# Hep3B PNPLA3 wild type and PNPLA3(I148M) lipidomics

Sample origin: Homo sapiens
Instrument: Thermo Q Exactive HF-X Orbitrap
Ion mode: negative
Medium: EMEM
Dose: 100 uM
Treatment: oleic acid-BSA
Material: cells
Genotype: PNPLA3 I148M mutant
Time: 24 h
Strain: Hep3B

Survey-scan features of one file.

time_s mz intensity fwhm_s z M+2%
210 327.2330 1.5e5 11 1 -
220 694.4304 9.0e4 27 - -
222 353.1427 7.4e4 13 - -
226 398.1401 3.7e4 12 - -
227 253.2171 8.4e4 13 1 -
228 303.2330 2.4e5 11 1 -
228 384.9353 1.7e5 30 1 -
229 271.0160 1.4e5 36 - -
230 443.2626 7.4e4 16 1 -
231 375.2752 6.8e4 9 1 -
231 348.9541 5.2e4 31 - -
234 299.9190 5.6e4 24 - -
235 721.4491 5.4e4 21 - -
237 637.3528 7.3e4 12 - -
237 344.9790 4.9e4 29 - -
239 720.4463 1.3e5 21 - -
239 704.3371 8.4e4 10 - -
239 772.3241 6.5e4 7 - -
239 313.2385 5.4e4 11 - -
239 568.6174 4.9e4 9 - -
239 407.1686 3.9e4 14 - -
239 766.3071 3.8e4 8 - -
240 513.2850 4.8e4 13 - -
240 401.0826 3.9e4 38 - -
241 636.3495 2.3e5 12 - -
241 242.9945 4.8e4 33 - -
242 212.9788 3.4e5 31 - -
242 264.9344 7.5e4 9 - -
242 698.3196 6.8e4 11 - -
242 283.2644 5.8e4 12 - -
242 1091.7245 4.5e4 7 - -
242 226.9655 4.2e4 22 - -
243 232.9863 3.2e5 22 - -
243 391.2621 1.0e5 9 1 27
243 632.3935 9.4e4 17 - -
243 429.2826 9.4e4 8 1 -
243 473.2823 8.7e4 5 - -
243 329.2486 8.3e4 8 - -
243 455.2819 7.5e4 12 - -
243 207.0883 6.0e4 23 - -
243 221.1543 4.7e4 5 - -
243 293.1759 1.4e5 17 1 -
243 279.2330 1.1e5 6 - -
243 719.5644 5.0e4 4 - -
243 481.3307 4.3e4 9 - -
244 548.2970 1.3e5 8 1 -
244 214.3945 7.9e4 7 - -
244 534.3564 3.9e4 11 - -
244 616.2842 3.9e4 9 - -
244 280.9830 3.9e4 30 - -
245 368.9615 5.2e4 30 - -
250 506.3251 3.3e5 8 1 -
250 828.4061 3.9e4 17 - -
256 210.9688 4.2e4 67 - -
274 582.3779 4.5e4 14 - -
285 552.3673 5.5e4 17 - -
289 464.3145 1.8e5 9 1 -
293 554.3829 5.5e4 16 1 -
295 299.2591 5.1e4 8 1 -
297 582.3779 1.0e5 13 1 6
310 635.4168 7.8e4 9 1 -
310 214.3939 4.2e4 8 - -
316 400.1558 6.3e4 11 - -
317 355.1584 1.5e5 13 - -
319 255.2328 1.9e5 8 - -
319 371.1530 9.4e4 13 1 -
320 227.0923 4.0e4 11 - -
321 280.9830 6.2e4 16 - -
321 239.0922 6.0e4 17 - -
321 857.5964 5.5e4 5 - -
321 326.1876 5.0e4 17 - -
321 489.2778 3.7e4 6 - -
322 207.0883 7.3e4 21 - -
322 644.8513 4.9e4 19 - -
322 407.1686 4.4e4 18 - -
322 204.9701 4.2e4 6 - -
323 481.3323 2.2e5 15 1 -
323 236.1052 1.0e5 16 - -
323 829.5923 9.2e4 15 - -
323 766.6214 9.1e4 15 - -
323 385.9387 4.6e4 17 - -
323 410.3145 4.5e4 7 - -
323 296.8931 4.0e4 11 - -
323 295.2278 3.7e4 12 - -
324 473.2824 2.1e5 16 1 -
324 840.6218 1.8e5 17 - -
324 560.8868 6.5e4 16 - -
324 210.8836 5.6e4 19 - -
324 534.1461 3.9e4 5 - -
325 288.9365 9.1e4 13 - -
325 723.6261 5.9e4 13 - -
325 598.8546 5.4e4 16 - -
325 602.8752 4.7e4 16 - -
325 212.9788 3.5e5 28 - -
325 811.5822 2.4e5 18 1 -
325 576.8632 9.5e4 16 - -
325 319.1159 4.9e4 15 - -
325 759.5919 4.9e4 19 - -
325 686.8394 4.4e4 18 - -
325 229.1443 4.2e4 22 - -
326 862.5944 9.9e4 16 - -
326 618.8511 6.7e4 14 - -
326 312.1720 6.5e4 16 - -
326 746.6513 5.4e4 11 - -
326 427.1738 5.0e4 10 - -
326 827.5169 4.8e4 18 - -
326 356.9237 4.1e4 10 - -
327 743.5948 2.3e5 14 1 -
327 816.6075 1.3e5 18 - -
327 226.9654 8.1e4 9 - -
327 462.8797 6.6e4 13 - -
327 482.8765 6.0e4 11 - -
327 394.8915 5.0e4 16 - -
327 311.2229 4.5e4 13 - -
327 413.1636 4.0e4 9 - -
327 540.9057 3.7e4 11 - -
328 293.1759 3.0e5 14 1 -
328 271.0159 2.7e5 18 - -
328 310.9311 2.3e5 14 - -
328 294.9500 1.8e5 16 1 -
328 349.2361 1.7e5 12 - -
328 304.9139 1.4e5 14 - -
328 517.1485 1.2e5 10 - -
328 372.9013 1.0e5 14 - -
328 588.8976 8.1e4 15 - -
328 417.2237 7.9e4 8 - -
328 498.9175 6.9e4 14 - -
328 556.8805 6.5e4 13 - -
328 313.2384 6.4e4 14 - -
328 604.8721 6.2e4 8 - -
328 492.8991 5.8e4 17 - -
328 761.6028 5.6e4 10 - -
328 274.9769 5.3e4 18 - -
328 534.8871 5.2e4 15 - -
328 489.2779 4.9e4 6 - -
328 699.6058 4.9e4 11 - -
328 830.5955 4.4e4 19 - -
328 527.3383 4.3e4 12 - -
328 536.8842 4.3e4 16 - -
328 572.8545 4.3e4 16 - -
329 242.9433 2.5e5 16 - -
329 264.9343 1.8e5 15 - -
329 426.1716 1.6e5 13 - -
329 299.9190 1.5e5 5 - -
329 662.4223 1.4e5 6 1 -
329 214.3889 1.3e5 11 - -
329 297.1529 1.1e5 19 - -
329 300.9749 9.8e4 16 - -
329 550.8642 8.7e4 13 - -
329 424.9114 8.2e4 7 - -
329 530.8671 7.5e4 14 - -
329 466.8995 6.4e4 13 - -
329 637.4326 6.0e4 8 - -
329 297.2435 5.9e4 18 - -
329 302.8307 5.9e4 12 - -
329 243.1600 5.4e4 13 - -
329 468.8967 5.3e4 14 - -
329 298.9570 5.2e4 11 - -
329 297.1619 4.8e4 18 - -
329 269.2123 4.3e4 22 - -
329 212.9986 4.1e4 5 - -
329 566.9047 4.1e4 15 - -
329 265.1478 3.8e4 16 - -
329 457.1287 3.7e4 5 - -
330 316.9477 3.4e5 15 - -
330 378.9182 3.2e5 13 - -
330 742.6323 3.1e5 13 1 14
330 563.5045 2.9e5 10 1 -
330 446.9057 2.5e5 13 - -
330 514.8928 2.3e5 14 - -
330 533.1433 1.5e5 11 - -
330 582.8805 1.4e5 14 - -
330 715.6130 1.4e5 13 1 35
330 508.8759 1.2e5 14 - -
330 440.8887 1.2e5 15 - -
330 368.9615 9.8e4 16 - -
330 411.2063 8.7e4 7 - -
330 409.3112 8.2e4 16 - -
330 585.4867 8.0e4 7 - -
330 650.8681 7.6e4 15 - -
330 981.8609 7.3e4 5 1 -
330 365.1788 6.9e4 7 - -
330 379.1795 6.2e4 11 - -
330 857.5701 6.2e4 12 - -
330 400.9091 5.3e4 16 - -
330 624.8686 4.9e4 14 - -
330 329.2334 3.7e4 18 - -
330 488.8933 3.6e4 5 - -
331 839.6187 3.0e5 17 - -
331 357.2800 2.2e5 6 1 -
331 452.9225 1.6e5 16 - -
331 362.9421 9.9e4 13 - -
331 430.9296 8.4e4 12 - -
331 221.1544 7.6e4 17 - -
331 841.6239 7.5e4 18 - -
331 344.9789 7.0e4 26 - -
331 348.9540 6.2e4 15 - -
331 285.2071 5.2e4 9 - -
331 315.2539 4.2e4 15 - -
331 656.8854 3.8e4 7 - -
332 520.9101 1.2e5 17 - -
332 758.5879 9.9e4 19 - -
332 760.5859 7.4e4 15 - -
332 203.0597 6.2e4 17 - -
332 227.0921 4.4e4 5 - -
332 333.0954 4.4e4 17 - -
332 857.5975 4.3e4 8 - -
357 533.2921 4.4e4 7 1 -
362 622.4092 7.9e4 14 - -
365 534.3566 2.9e5 8 1 6
365 596.3935 1.0e5 13 1 -
367 508.3410 1.2e5 6 1 -
367 300.0966 1.7e5 235 - -
367 738.5833 3.9e4 21 - -
371 763.6042 2.3e5 26 1 6
371 736.5856 1.3e5 14 1 -
371 715.6135 7.6e4 23 - -
372 742.6323 1.2e5 23 1 15
372 727.6486 4.2e4 12 - -
373 811.5825 8.1e4 21 1 -
373 743.5954 5.6e4 20 - -
374 793.6294 3.4e5 19 1 -
374 840.6219 5.8e4 15 1 -
374 716.6169 4.3e4 18 1 43
375 760.5862 3.9e4 22 1 -
376 446.3766 4.2e4 9 1 -
377 839.6191 9.1e4 19 - -
377 795.6359 4.7e4 17 - -
389 353.3064 4.5e4 5 - -
391 748.6198 3.7e4 28 - -
391 744.5988 3.7e4 22 - -
394 314.1123 6.1e4 79 - -
400 359.2958 4.1e4 8 - -
406 492.3461 3.4e5 7 1 -
413 494.3622 6.3e4 11 - -
413 582.4143 6.3e4 12 1 -
413 232.9310 3.6e4 4 - -
421 839.4874 8.1e4 6 1 -
425 348.9541 4.6e4 14 - -
426 901.5455 5.5e4 5 - -
426 857.5723 5.5e4 12 - -
426 1045.0665 5.3e4 12 - -
426 582.8808 5.2e4 13 - -
426 588.8982 4.6e4 10 - -
426 576.8637 3.7e4 15 - -
427 368.9615 6.5e4 11 - -
427 214.3909 5.7e4 10 - -
427 1043.0511 5.5e4 17 1 -
427 274.9769 4.3e4 11 - -
427 362.9415 3.6e4 11 - -
428 735.5822 2.7e5 47 1 44
428 425.2002 6.5e4 8 1 -
429 742.6324 1.9e5 10 1 16
429 811.5825 1.7e5 11 1 -
429 283.2643 1.3e5 6 1 -
429 715.6131 1.2e5 10 1 32
429 316.9478 1.1e5 14 - -
429 409.3113 9.3e4 13 1 -
429 473.2827 7.7e4 6 - -
429 399.1843 6.8e4 8 1 -
429 440.8888 5.4e4 8 - -
429 773.6419 5.1e4 19 - -
429 760.5862 5.0e4 19 - -
429 481.3323 4.5e4 10 - -
429 887.6188 4.3e4 9 1 -
429 296.8931 3.9e4 16 - -
429 815.4871 3.9e4 6 - -
429 650.8681 3.7e4 8 - -
430 725.6420 3.4e5 45 1 14
430 839.6192 2.6e5 9 1 65
430 309.2800 2.5e5 7 1 -
430 294.9502 1.1e5 13 - -
430 446.9057 9.2e4 13 - -
430 514.8931 8.8e4 12 - -
430 452.9228 8.2e4 11 - -
430 409.2055 8.0e4 8 - -
430 743.5952 7.9e4 45 - -
430 383.1897 7.7e4 11 - -
430 264.9345 6.9e4 11 - -
430 207.0883 5.0e4 12 - -
430 829.5926 4.4e4 8 1 -
430 355.2856 4.2e4 4 - -
430 789.5294 4.1e4 6 - -
430 239.0923 4.0e4 8 - -
430 221.1544 3.9e4 8 - -
430 232.9864 1.4e5 14 - -
430 520.9100 9.8e4 11 - -
430 300.9754 5.6e4 11 - -
430 758.5881 4.9e4 11 - -
430 618.8518 3.8e4 13 - -
437 593.4062 1.1e5 8 1 -
441 691.5039 6.0e4 12 1 -
444 202.9285 4.3e4 7 - -
444 773.6424 4.2e4 17 - -
448 841.6282 5.5e4 29 - -
450 933.4906 4.9e4 6 1 -
452 842.6317 3.6e4 11 - -
452 766.5244 3.7e4 11 - -
453 650.4406 1.0e5 12 1 -
456 717.5197 1.9e5 12 1 12
459 212.9646 4.5e4 91 - -
461 818.5561 4.6e4 13 1 -
463 791.4878 2.3e5 15 - -
463 624.4252 3.8e4 9 1 -
464 792.4930 1.9e5 7 1 16
464 792.5397 4.2e4 26 - -
465 841.5032 2.5e5 7 1 -
465 536.3724 2.1e5 7 1 9
473 867.5189 1.7e5 7 1 19
478 843.5189 5.4e4 7 1 23
489 705.5196 1.5e5 10 1 -
489 782.5348 4.3e4 5 1 -
490 743.4882 4.8e4 9 1 -
490 901.5461 4.5e4 6 1 -
490 938.5521 3.7e4 6 1 -
493 879.5034 4.7e4 6 1 -
493 1243.7179 4.3e4 7 1 -
494 829.4885 7.1e4 5 1 -
495 720.4832 3.7e4 21 1 -
496 842.5564 6.4e4 17 1 -
499 867.5189 2.2e5 7 1 17
499 843.5186 1.2e5 7 1 23
502 735.5311 5.7e4 8 1 -
502 868.5708 4.3e4 34 - -
504 793.5037 3.3e5 7 1 20
504 763.5616 1.3e5 13 1 16
504 820.5712 7.5e4 16 - -
505 690.4512 9.1e4 8 1 18
506 1082.6484 3.8e4 6 1 -
507 792.5404 3.8e4 33 1 -
508 1269.7325 1.4e5 7 1 28
508 731.5354 9.7e4 17 1 -
508 821.5742 4.4e4 15 1 -
510 780.5191 4.6e4 15 1 -
510 804.5193 4.6e4 9 1 -
511 520.3773 1.3e5 9 1 -
512 769.5051 1.7e5 8 1 14
512 796.5143 1.6e5 15 1 -
514 1040.6381 1.7e5 6 1 24
514 920.5961 7.1e4 6 1 -
514 764.4998 4.9e4 7 - -
514 355.3220 3.8e4 8 - -
518 761.5459 2.6e5 9 1 -
519 805.4880 3.0e5 6 1 12
519 708.4611 5.6e4 6 - -
521 1370.7791 7.8e4 5 1 42
521 522.3932 4.0e4 15 - -
523 869.5343 9.6e4 8 1 24
523 901.5446 7.8e4 7 1 -
524 817.5658 3.9e4 6 - -
525 236.9299 6.0e4 96 - -
525 297.0592 4.6e4 58 - -
526 815.5619 1.6e5 23 - -
526 666.4510 1.2e5 8 1 -
526 899.5301 6.5e4 5 1 -
526 872.5451 4.1e4 6 - -
528 1167.7011 2.6e5 6 1 22
528 610.4457 7.9e4 15 - -
528 288.1399 5.0e4 24 - -
528 703.5911 4.5e4 10 - -
528 244.9006 3.7e4 121 - -
528 212.9105 2.5e5 167 - -
528 348.9541 7.1e4 24 - -
528 229.9055 6.3e4 13 - -
529 734.4763 2.5e5 6 1 13
529 816.5664 1.0e5 23 - -
530 222.8779 1.3e5 110 - -
530 702.5879 1.3e5 24 - -
530 368.9615 4.6e4 18 - -
531 718.5745 1.8e5 22 - -
531 204.9399 4.1e4 40 - -
531 890.5171 3.6e4 8 - -
533 701.5845 2.9e5 25 - -
533 719.4893 2.0e5 8 1 -
533 743.6349 4.6e4 9 - -
534 384.9354 2.8e5 28 - -
534 232.9864 1.2e5 50 - -
534 264.9344 6.4e4 66 - -
534 691.5556 5.9e4 22 - -
534 866.5563 4.3e4 6 - -
535 329.0327 1.6e5 155 - -
535 794.5560 1.4e5 8 - -
535 220.8772 9.5e4 124 - -
536 271.0160 3.1e5 58 - -
536 214.3867 1.3e5 14 - -
536 821.4800 6.0e4 5 - -
536 821.5710 5.6e4 6 - -
537 904.6005 1.7e5 6 1 -
537 955.4934 1.7e5 10 1 -
537 1023.4805 1.1e5 8 1 -
537 681.6155 1.0e5 6 1 -
537 743.4875 9.6e4 5 - -
537 1494.0507 5.8e4 5 - -
537 269.2124 4.9e4 10 - -
537 481.3321 4.5e4 13 - -
537 1017.4636 4.4e4 7 - -
537 234.9292 4.3e4 18 - -
537 236.1052 4.0e4 7 - -
537 302.8278 3.9e4 22 - -
538 749.6029 2.3e5 10 1 -
